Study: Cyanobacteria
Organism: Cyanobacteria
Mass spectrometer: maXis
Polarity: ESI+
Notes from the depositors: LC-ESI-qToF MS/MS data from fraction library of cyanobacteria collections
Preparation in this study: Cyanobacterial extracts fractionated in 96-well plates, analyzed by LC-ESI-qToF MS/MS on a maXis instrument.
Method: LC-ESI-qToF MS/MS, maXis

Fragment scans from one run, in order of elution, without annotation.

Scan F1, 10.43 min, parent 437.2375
m/e	abundance %
226.9455	8
258.0329	9
269.2228	8
283.1731	9
371.1622	11
394.1489	7
398.2519	10
435.2379	9
435.3165	9
437.2339	100

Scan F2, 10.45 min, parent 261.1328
m/e	abundance %
93.0819	3
180.9408	2
197.8189	2
203.9114	2
219.1785	2
243.8902	2
259.0735	4
259.1135	5
259.2880	2
261.1307	100

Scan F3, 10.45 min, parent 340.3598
m/e	abundance %
130.0349	6
157.1019	5
185.8894	6
272.9613	8
285.1085	6
301.2080	6
340.3566	100

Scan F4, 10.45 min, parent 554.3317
m/e	abundance %
116.0527	20
137.1352	12
161.1312	13
215.0632	12
282.9551	13
485.3109	12
551.3494	36
552.3594	26
552.8137	20
554.3249	100

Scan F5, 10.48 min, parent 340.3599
m/e	abundance %
115.1285	9
133.9863	6
142.9358	7
158.9635	7
308.3518	8
338.1215	8
338.1947	7
338.2569	8
338.3347	7
340.3570	100

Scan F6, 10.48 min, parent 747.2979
m/e	abundance %
158.9610	23
172.1145	57
226.9512	25
268.0206	17
579.1073	100
580.1100	29
581.1021	73
582.1110	27
583.1026	17
747.2908	58

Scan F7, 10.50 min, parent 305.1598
m/e	abundance %
149.0242	5
168.0687	6
179.0374	5
189.9412	6
230.9024	5
293.8997	5
303.1049	5
303.1412	11
303.1911	5
305.1572	100

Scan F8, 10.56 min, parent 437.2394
m/e	abundance %
162.9937	9
184.8895	9
301.2086	10
341.1698	10
371.1627	9
396.1787	13
398.2490	11
400.3372	10
434.2866	11
437.2346	100

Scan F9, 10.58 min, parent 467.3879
m/e	abundance %
129.9885	17
228.9073	25
261.8933	30
279.8969	92
289.8950	66
302.9150	67
312.0853	23
430.0767	83
464.3117	22
467.3842	100

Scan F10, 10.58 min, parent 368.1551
m/e	abundance %
49.9742	4
165.9790	17
166.9875	18
167.9774	9
168.9837	4
184.8899	6
199.9657	100
200.9688	14
201.9625	13
327.1997	4

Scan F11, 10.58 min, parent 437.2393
m/e	abundance %
184.8876	25
186.8925	9
301.0912	9
320.8589	14
396.1194	11
398.2495	22
399.2430	8
423.4636	10
435.2232	16
437.2357	100

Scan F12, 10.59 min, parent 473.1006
m/e	abundance %
225.9478	43
261.8867	48
279.8996	55
281.8961	45
289.8947	92
291.8885	55
302.9151	50
304.9116	53
430.0735	100
432.0725	80
